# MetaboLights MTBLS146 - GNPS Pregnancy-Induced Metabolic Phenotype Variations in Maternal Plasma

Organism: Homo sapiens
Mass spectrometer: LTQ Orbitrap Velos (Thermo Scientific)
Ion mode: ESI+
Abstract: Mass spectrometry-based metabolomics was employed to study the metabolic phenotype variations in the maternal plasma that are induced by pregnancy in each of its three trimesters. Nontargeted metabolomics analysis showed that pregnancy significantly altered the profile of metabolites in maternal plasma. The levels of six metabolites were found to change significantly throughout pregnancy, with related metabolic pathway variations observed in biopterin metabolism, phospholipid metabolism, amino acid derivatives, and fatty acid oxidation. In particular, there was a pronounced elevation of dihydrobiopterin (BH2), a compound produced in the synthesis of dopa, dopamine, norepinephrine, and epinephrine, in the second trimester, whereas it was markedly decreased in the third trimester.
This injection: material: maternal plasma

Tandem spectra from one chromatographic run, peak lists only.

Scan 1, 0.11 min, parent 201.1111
(111.085,28)
(129.038,100)
(147.116,8)
(155.017,4)
(157.079,3)
(165.165,3)
(168.997,17)
(173.067,5)
(183.059,84)
(187.045,1)

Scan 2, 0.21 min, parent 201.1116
(101.112,3)
(111.093,29)
(129.090,100)
(147.085,7)
(153.103,2)
(155.118,4)
(165.167,2)
(169.015,18)
(173.101,5)
(183.107,95)

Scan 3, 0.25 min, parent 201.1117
(101.102,4)
(111.120,29)
(129.086,99)
(147.108,9)
(153.140,2)
(155.075,3)
(157.027,3)
(169.024,24)
(173.031,4)
(183.086,100)

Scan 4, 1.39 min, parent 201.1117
(101.091,4)
(111.098,30)
(129.053,100)
(147.073,7)
(155.036,4)
(157.043,2)
(165.097,2)
(168.990,16)
(173.106,4)
(183.110,100)

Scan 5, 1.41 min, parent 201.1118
(101.092,4)
(111.077,31)
(129.070,100)
(147.056,6)
(153.101,2)
(155.103,4)
(157.007,2)
(169.004,16)
(173.039,4)
(183.093,98)

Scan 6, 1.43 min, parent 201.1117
(101.085,4)
(111.101,31)
(129.052,94)
(147.080,8)
(155.055,5)
(157.106,2)
(165.168,3)
(168.992,18)
(173.032,4)
(183.081,100)

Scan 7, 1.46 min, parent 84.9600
(54.966,21)
(57.074,100)
(58.965,2)
(67.114,42)
(73.142,6)

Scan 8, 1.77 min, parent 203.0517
(80.957,15)
(83.065,13)
(102.096,2)
(130.160,2)
(135.086,1)
(143.159,100)
(159.164,1)
(167.177,3)
(185.066,20)

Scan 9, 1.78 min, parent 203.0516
(81.029,10)
(83.009,18)
(113.115,14)
(129.081,5)
(130.160,1)
(143.069,100)
(157.051,10)
(171.007,5)
(185.007,13)

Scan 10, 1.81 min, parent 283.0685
(152.970,40)
(214.825,23)
(217.172,16)
(219.217,18)
(222.978,6)
(224.867,13)
(239.055,100)
(240.145,8)
(244.995,10)
(246.905,9)

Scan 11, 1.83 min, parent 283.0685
(152.949,47)
(214.865,20)
(217.154,17)
(219.147,10)
(222.957,5)
(224.823,11)
(239.085,100)
(240.092,5)
(244.994,6)
(247.000,8)

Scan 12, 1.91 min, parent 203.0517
(83.047,10)
(113.073,10)
(115.128,13)
(116.127,89)
(121.090,5)
(133.123,34)
(143.018,76)
(158.122,100)
(172.190,99)
(185.146,60)

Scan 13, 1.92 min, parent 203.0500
(88.125,47)
(116.132,100)
(132.015,4)
(139.941,1)
(141.149,3)
(143.128,39)
(160.139,3)
(172.171,94)
(185.002,30)

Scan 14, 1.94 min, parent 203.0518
(88.113,54)
(113.093,4)
(116.110,54)
(133.161,28)
(143.007,14)
(158.149,100)
(172.161,94)
(175.138,4)
(185.086,7)
(186.127,8)

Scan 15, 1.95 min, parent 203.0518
(115.131,28)
(116.090,75)
(132.076,12)
(143.023,23)
(144.190,8)
(158.105,87)
(159.027,6)
(172.083,100)
(185.221,34)
(186.129,6)

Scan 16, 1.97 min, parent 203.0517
(70.068,8)
(115.097,23)
(116.080,62)
(126.151,13)
(132.028,10)
(133.106,47)
(143.089,41)
(158.132,100)
(172.179,85)
(185.101,43)

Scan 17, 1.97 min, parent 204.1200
(60.110,15)
(85.090,100)
(144.131,6)
(145.052,81)

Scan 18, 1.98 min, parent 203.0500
(99.128,7)
(125.104,11)
(132.087,4)
(133.155,30)
(143.008,77)
(158.186,81)
(172.176,100)
(175.098,6)
(185.158,35)
(186.233,12)

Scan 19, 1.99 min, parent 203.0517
(80.993,5)
(116.141,43)
(125.065,6)
(133.144,20)
(140.132,27)
(143.059,100)
(158.161,71)
(159.049,5)
(172.111,84)
(185.134,50)

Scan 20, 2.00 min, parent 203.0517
(113.141,6)
(115.110,18)
(116.128,25)
(126.145,6)
(133.142,8)
(143.020,100)
(158.150,30)
(160.039,10)
(172.136,39)
(185.147,53)

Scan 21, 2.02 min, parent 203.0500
(83.039,6)
(113.083,15)
(116.136,52)
(126.078,9)
(139.153,6)
(143.057,100)
(150.108,9)
(158.196,78)
(183.192,8)
(185.094,76)

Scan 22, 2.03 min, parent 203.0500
(114.113,3)
(125.114,7)
(132.125,5)
(133.107,14)
(134.939,6)
(143.015,100)
(144.188,2)
(160.170,3)
(172.080,32)
(185.047,55)

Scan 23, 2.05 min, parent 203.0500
(83.080,7)
(116.145,38)
(133.171,21)
(143.068,97)
(144.116,6)
(157.010,3)
(165.109,3)
(171.086,4)
(175.001,8)
(185.239,100)

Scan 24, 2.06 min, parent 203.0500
(71.100,4)
(113.038,6)
(116.129,48)
(125.168,7)
(133.143,29)
(143.059,100)
(160.088,5)
(172.201,46)
(175.163,16)
(185.210,19)

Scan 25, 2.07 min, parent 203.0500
(100.090,22)
(116.107,21)
(130.043,9)
(133.143,28)
(143.009,100)
(158.096,23)
(172.174,39)
(175.171,13)
(185.195,49)
(186.164,10)

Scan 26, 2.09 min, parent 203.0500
(83.099,6)
(115.153,24)
(116.141,75)
(143.097,100)
(145.918,6)
(158.195,67)
(160.208,12)
(165.153,4)
(172.155,25)
(185.164,48)

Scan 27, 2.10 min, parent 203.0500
(100.058,5)
(116.114,29)
(124.840,8)
(133.149,28)
(143.084,100)
(146.047,5)
(158.073,26)
(159.195,5)
(172.124,34)
(185.003,55)

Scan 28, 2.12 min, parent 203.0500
(116.071,79)
(126.163,11)
(133.171,24)
(143.051,100)
(158.203,54)
(171.147,13)
(172.171,77)
(175.177,7)
(185.175,48)
(186.058,10)

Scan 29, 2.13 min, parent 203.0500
(80.934,15)
(84.053,9)
(93.106,5)
(116.060,100)
(118.112,13)
(144.182,13)
(155.128,10)
(160.167,17)
(161.205,6)
(185.132,85)

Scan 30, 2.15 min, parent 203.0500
(82.975,15)
(100.105,9)
(116.139,78)
(133.166,53)
(143.067,84)
(158.159,44)
(172.110,47)
(174.994,10)
(185.042,100)
(186.181,14)

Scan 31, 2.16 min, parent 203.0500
(71.097,7)
(100.107,14)
(113.081,6)
(143.116,100)
(146.076,7)
(158.163,60)
(159.202,6)
(172.211,51)
(172.985,9)
(185.171,44)

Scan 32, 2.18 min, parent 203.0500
(70.083,3)
(83.087,6)
(133.120,29)
(143.111,88)
(158.943,21)
(161.162,7)
(185.157,100)
(188.085,2)

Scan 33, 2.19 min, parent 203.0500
(116.142,48)
(131.150,6)
(133.140,26)
(143.049,100)
(158.102,59)
(159.088,5)
(172.049,49)
(175.091,11)
(185.101,50)
(186.140,8)

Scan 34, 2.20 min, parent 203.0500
(100.032,17)
(113.046,6)
(116.077,62)
(126.167,19)
(143.121,80)
(157.126,5)
(158.143,75)
(172.115,89)
(175.144,8)
(185.153,100)

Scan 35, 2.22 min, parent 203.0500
(88.124,41)
(116.117,50)
(133.129,29)
(143.106,51)
(158.144,100)
(159.062,12)
(172.204,66)
(184.135,10)
(184.984,63)
(185.824,23)

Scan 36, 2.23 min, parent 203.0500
(116.136,84)
(133.097,17)
(143.029,100)
(150.194,17)
(158.162,81)
(159.158,16)
(160.185,23)
(172.219,67)
(185.165,31)
(188.135,17)

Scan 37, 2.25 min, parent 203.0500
(105.081,4)
(126.131,16)
(131.104,3)
(143.153,100)
(158.160,53)
(159.148,22)
(161.116,6)
(172.078,88)
(185.188,64)
(186.191,22)

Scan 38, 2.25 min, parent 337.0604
(175.072,23)
(203.088,100)
(204.034,71)
(217.068,66)
(221.081,12)
(233.115,19)
(247.120,90)
(279.145,63)
(291.136,11)
(293.119,12)

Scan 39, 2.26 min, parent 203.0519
(115.098,12)
(116.143,54)
(126.139,18)
(132.056,11)
(143.098,65)
(158.141,57)
(172.104,100)
(175.138,20)
(185.070,70)
(188.055,10)

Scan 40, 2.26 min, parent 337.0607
(175.091,24)
(203.101,100)
(204.028,72)
(217.074,68)
(221.103,12)
(233.078,21)
(247.116,93)
(279.138,64)
(291.096,10)
(293.166,13)

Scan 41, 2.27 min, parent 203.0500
(116.152,54)
(126.162,10)
(133.098,31)
(143.137,69)
(145.965,13)
(150.008,25)
(158.146,56)
(172.179,100)
(175.159,16)
(185.229,69)

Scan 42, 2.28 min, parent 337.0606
(175.061,22)
(203.094,100)
(204.013,71)
(217.093,62)
(221.057,11)
(233.074,20)
(247.109,90)
(279.120,62)
(291.123,9)
(293.119,11)

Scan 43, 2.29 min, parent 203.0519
(70.039,16)
(115.144,14)
(125.073,12)
(143.185,100)
(158.145,53)
(159.098,40)
(172.067,84)
(175.116,18)
(185.129,76)
(188.087,23)

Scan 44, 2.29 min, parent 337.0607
(175.109,23)
(203.125,100)
(204.046,68)
(217.094,63)
(221.112,11)
(233.108,19)
(247.135,86)
(279.154,62)
(291.181,9)
(293.152,11)

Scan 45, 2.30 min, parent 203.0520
(100.139,23)
(115.143,29)
(116.018,59)
(125.121,21)
(133.147,16)
(142.979,50)
(158.051,100)
(172.100,31)
(175.054,33)
(185.103,73)

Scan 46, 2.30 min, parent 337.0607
(175.100,24)
(203.097,100)
(204.036,69)
(217.097,60)
(221.111,12)
(233.089,20)
(247.103,87)
(279.144,62)
(291.092,10)
(293.150,13)

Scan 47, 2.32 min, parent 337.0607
(175.079,23)
(203.096,100)
(204.024,75)
(217.106,67)
(221.071,12)
(233.103,19)
(247.106,89)
(279.122,59)
(291.112,10)
(293.219,10)

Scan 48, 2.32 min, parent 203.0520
(115.088,26)
(133.160,41)
(143.052,47)
(146.118,23)
(157.096,25)
(159.149,25)
(159.990,26)
(172.063,100)
(175.141,60)
(185.001,70)

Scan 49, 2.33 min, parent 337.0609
(175.111,25)
(203.132,100)
(204.063,76)
(217.139,65)
(221.137,11)
(233.155,22)
(247.162,93)
(279.182,67)
(291.174,11)
(293.141,13)

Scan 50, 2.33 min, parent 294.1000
(132.091,20)
(133.079,9)
(134.023,1)
(160.054,100)
(161.046,69)
(247.130,6)
(248.135,10)

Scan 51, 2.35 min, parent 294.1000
(132.096,18)
(133.112,8)
(160.078,100)
(161.063,60)
(247.138,7)
(248.129,8)

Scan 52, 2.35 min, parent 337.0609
(175.091,23)
(203.101,100)
(204.028,74)
(217.079,66)
(221.082,11)
(233.120,19)
(247.121,88)
(279.118,59)
(291.107,11)
(293.152,12)

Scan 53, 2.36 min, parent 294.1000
(132.133,18)
(133.131,9)
(160.094,100)
(161.108,62)
(247.187,6)
(248.149,8)

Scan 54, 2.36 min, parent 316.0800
(154.139,23)
(156.177,16)
(195.148,18)
(207.140,8)
(211.155,29)
(213.197,9)
(225.190,15)
(239.192,100)
(253.230,30)
(271.166,31)

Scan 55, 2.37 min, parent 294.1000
(132.066,19)
(133.043,9)
(160.041,100)
(161.048,81)
(247.093,7)
(248.136,12)

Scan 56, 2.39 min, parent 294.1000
(132.118,17)
(133.111,8)
(160.084,100)
(161.085,65)
(247.132,6)
(248.189,9)

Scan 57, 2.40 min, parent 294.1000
(132.100,19)
(133.063,10)
(160.066,100)
(161.045,78)
(247.106,6)
(248.140,12)

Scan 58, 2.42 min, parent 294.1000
(132.082,19)
(133.076,9)
(160.100,100)
(161.059,66)
(247.144,7)
(248.119,10)

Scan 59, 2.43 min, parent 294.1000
(132.097,20)
(133.099,10)
(160.079,100)
(161.057,76)
(247.135,6)
(248.164,12)

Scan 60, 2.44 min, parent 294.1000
(132.068,19)
(133.070,11)
(160.076,100)
(161.052,85)
(247.141,5)
(248.130,13)

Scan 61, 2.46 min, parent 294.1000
(132.100,18)
(133.071,10)
(160.085,100)
(161.055,77)
(247.117,6)
(248.110,10)

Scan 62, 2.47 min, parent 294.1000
(132.086,18)
(133.095,6)
(160.065,100)
(161.037,41)
(247.157,7)
(248.098,6)

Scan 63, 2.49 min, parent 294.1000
(132.095,20)
(133.076,11)
(160.088,100)
(161.068,82)
(247.153,6)
(248.215,11)

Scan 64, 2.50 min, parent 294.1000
(132.055,17)
(133.061,7)
(160.038,100)
(161.036,57)
(247.119,6)
(248.090,8)

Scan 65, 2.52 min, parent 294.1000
(132.106,18)
(133.093,13)
(160.060,100)
(161.070,83)
(247.147,5)
(248.126,12)

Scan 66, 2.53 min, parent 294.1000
(132.113,16)
(133.101,9)
(160.107,100)
(161.059,74)
(247.150,6)
(248.151,11)

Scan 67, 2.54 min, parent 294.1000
(132.107,18)
(133.088,10)
(160.088,100)
(161.070,82)
(247.158,5)
(248.150,12)

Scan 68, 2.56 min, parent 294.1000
(132.093,17)
(133.103,8)
(160.100,100)
(161.065,60)
(247.186,8)
(248.124,10)

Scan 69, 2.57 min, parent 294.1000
(132.086,19)
(133.095,10)
(160.104,100)
(161.076,83)
(247.126,6)
(248.158,11)

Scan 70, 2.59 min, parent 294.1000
(132.106,18)
(133.150,9)
(160.096,100)
(161.097,74)
(247.188,6)
(248.186,12)

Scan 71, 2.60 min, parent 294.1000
(132.095,19)
(133.105,8)
(160.080,100)
(161.049,67)
(247.171,7)
(248.176,10)

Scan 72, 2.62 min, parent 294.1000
(132.101,19)
(133.096,7)
(160.075,100)
(161.043,55)
(247.136,7)
(248.173,8)

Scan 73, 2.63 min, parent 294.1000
(132.066,17)
(133.085,10)
(160.060,100)
(161.039,72)
(247.151,6)
(248.079,11)

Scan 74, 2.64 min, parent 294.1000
(86.123,1)
(132.054,19)
(133.064,9)
(160.033,100)
(161.076,68)
(247.109,8)
(248.121,10)

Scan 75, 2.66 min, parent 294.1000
(132.087,18)
(133.067,9)
(160.061,100)
(161.036,69)
(247.153,7)
(248.178,12)

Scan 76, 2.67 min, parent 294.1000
(132.128,19)
(133.110,11)
(160.078,100)
(161.071,77)
(247.138,6)
(248.148,13)

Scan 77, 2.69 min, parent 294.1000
(132.074,20)
(133.079,9)
(160.041,100)
(161.047,71)
(247.131,6)
(248.122,10)

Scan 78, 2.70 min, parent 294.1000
(132.093,20)
(133.084,10)
(160.088,100)
(161.065,78)
(247.155,6)
(248.155,11)

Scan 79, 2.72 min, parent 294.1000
(132.074,19)
(133.059,10)
(160.069,100)
(161.030,79)
(247.112,6)
(248.125,11)

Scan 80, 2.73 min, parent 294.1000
(132.095,17)
(133.091,7)
(160.081,100)
(161.047,62)
(247.118,6)
(248.149,9)

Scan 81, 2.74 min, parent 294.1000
(132.100,18)
(133.100,9)
(160.075,100)
(161.068,81)
(247.150,6)
(248.180,12)

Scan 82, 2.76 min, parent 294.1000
(132.085,19)
(133.064,10)
(160.085,100)
(161.055,71)
(247.155,6)
(248.135,10)

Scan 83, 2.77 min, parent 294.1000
(132.065,19)
(133.065,7)
(160.054,100)
(161.033,62)
(247.107,8)
(248.091,9)

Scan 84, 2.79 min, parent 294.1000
(102.074,1)
(132.085,20)
(133.063,8)
(134.156,1)
(160.048,100)
(161.088,63)
(247.115,7)
(248.160,10)

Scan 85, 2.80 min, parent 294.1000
(132.075,19)
(133.023,9)
(160.052,100)
(161.038,68)
(247.116,7)
(248.129,10)

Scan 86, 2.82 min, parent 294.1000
(132.067,17)
(133.041,6)
(160.052,100)
(161.043,52)
(247.073,7)
(248.126,8)

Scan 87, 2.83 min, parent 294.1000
(132.072,17)
(133.077,9)
(160.080,100)
(161.063,74)
(247.120,6)
(248.135,10)

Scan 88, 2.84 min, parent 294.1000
(132.106,19)
(133.095,8)
(160.086,100)
(161.079,61)
(247.156,7)
(248.158,10)

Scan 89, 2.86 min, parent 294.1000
(132.067,17)
(133.090,10)
(160.055,100)
(161.047,77)
(247.138,7)
(248.117,11)

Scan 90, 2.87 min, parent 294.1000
(132.097,17)
(133.114,9)
(160.081,100)
(161.051,73)
(247.131,7)
(248.125,12)

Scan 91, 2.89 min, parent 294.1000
(132.082,20)
(133.080,11)
(134.096,1)
(160.064,100)
(161.054,75)
(247.129,6)
(248.119,11)

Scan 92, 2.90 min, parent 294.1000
(132.104,18)
(133.080,8)
(160.079,100)
(161.037,62)
(247.086,6)
(248.123,10)

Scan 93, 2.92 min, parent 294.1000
(132.076,18)
(133.097,7)
(160.114,100)
(161.084,54)
(247.122,7)
(248.184,8)

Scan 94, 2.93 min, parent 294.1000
(132.068,18)
(133.079,7)
(160.043,100)
(161.044,56)
(247.143,7)
(248.155,8)

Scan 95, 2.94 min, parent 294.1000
(86.083,1)
(132.093,17)
(133.103,10)
(160.092,100)
(161.078,78)
(247.142,6)
(248.134,12)

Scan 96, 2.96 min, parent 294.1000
(132.079,18)
(133.096,8)
(160.077,100)
(161.056,62)
(247.150,8)
(248.169,8)

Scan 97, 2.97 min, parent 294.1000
(132.087,18)
(133.051,7)
(160.051,100)
(161.053,52)
(247.079,7)
(248.126,8)

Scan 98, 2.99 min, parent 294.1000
(132.067,17)
(133.056,7)
(160.017,100)
(161.037,54)
(247.114,7)
(248.160,8)

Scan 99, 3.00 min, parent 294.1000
(132.081,17)
(133.120,6)
(160.060,100)
(161.053,49)
(247.118,7)
(248.137,6)

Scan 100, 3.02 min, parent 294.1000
(132.091,20)
(133.090,9)
(160.086,100)
(161.073,72)
(247.125,7)
(248.138,12)

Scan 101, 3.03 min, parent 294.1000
(132.094,18)
(133.098,6)
(160.059,100)
(161.078,42)
(247.121,8)
(248.122,6)

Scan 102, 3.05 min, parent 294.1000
(132.074,17)
(133.077,8)
(160.052,100)
(161.034,66)
(247.088,6)
(248.117,10)

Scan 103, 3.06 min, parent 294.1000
(132.127,20)
(133.116,10)
(160.104,100)
(161.083,84)
(247.190,6)
(248.172,11)

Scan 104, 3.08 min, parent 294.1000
(132.096,20)
(133.093,8)
(160.076,100)
(161.061,62)
(247.128,6)
(248.120,9)

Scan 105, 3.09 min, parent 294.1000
(132.101,18)
(133.115,10)
(160.102,100)
(161.077,80)
(247.140,6)
(248.156,12)

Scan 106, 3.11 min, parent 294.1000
(132.081,17)
(133.106,7)
(160.087,100)
(161.067,54)
(247.118,7)
(248.140,7)

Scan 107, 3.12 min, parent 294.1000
(132.105,19)
(133.111,11)
(160.067,100)
(161.072,77)
(247.135,6)
(248.139,13)

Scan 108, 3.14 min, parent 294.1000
(132.068,18)
(133.086,11)
(160.059,100)
(161.063,80)
(247.132,7)
(248.128,13)

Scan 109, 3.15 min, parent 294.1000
(132.091,19)
(133.094,9)
(160.086,100)
(161.070,66)
(247.158,7)
(248.128,10)

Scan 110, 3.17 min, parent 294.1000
(132.085,19)
(133.096,9)
(160.068,100)
(161.060,69)
(247.141,6)
(248.164,10)

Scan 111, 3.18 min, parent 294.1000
(132.110,19)
(133.096,10)
(160.072,100)
(161.056,79)
(247.138,6)
(248.123,12)

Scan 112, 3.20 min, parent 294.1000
(132.096,16)
(133.118,6)
(160.088,100)
(161.081,43)
(247.128,9)
(248.141,7)

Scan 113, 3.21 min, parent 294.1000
(132.080,18)
(133.077,11)
(160.083,100)
(161.039,82)
(247.100,6)
(248.143,13)

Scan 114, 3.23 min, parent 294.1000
(132.134,20)
(133.125,9)
(160.096,100)
(161.097,78)
(247.152,5)
(248.137,10)

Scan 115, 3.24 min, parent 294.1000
(132.057,18)
(133.088,8)
(160.081,100)
(161.034,64)
(247.139,7)
(248.149,11)

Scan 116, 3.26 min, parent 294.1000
(132.088,18)
(133.140,8)
(160.076,100)
(161.094,63)
(247.174,7)
(248.165,10)

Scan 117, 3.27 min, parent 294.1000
(132.094,17)
(133.079,6)
(160.088,100)
(161.072,56)
(247.120,8)
(248.121,7)

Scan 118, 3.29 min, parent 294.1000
(132.103,19)
(133.062,8)
(160.055,100)
(161.057,65)
(247.133,6)
(248.148,10)
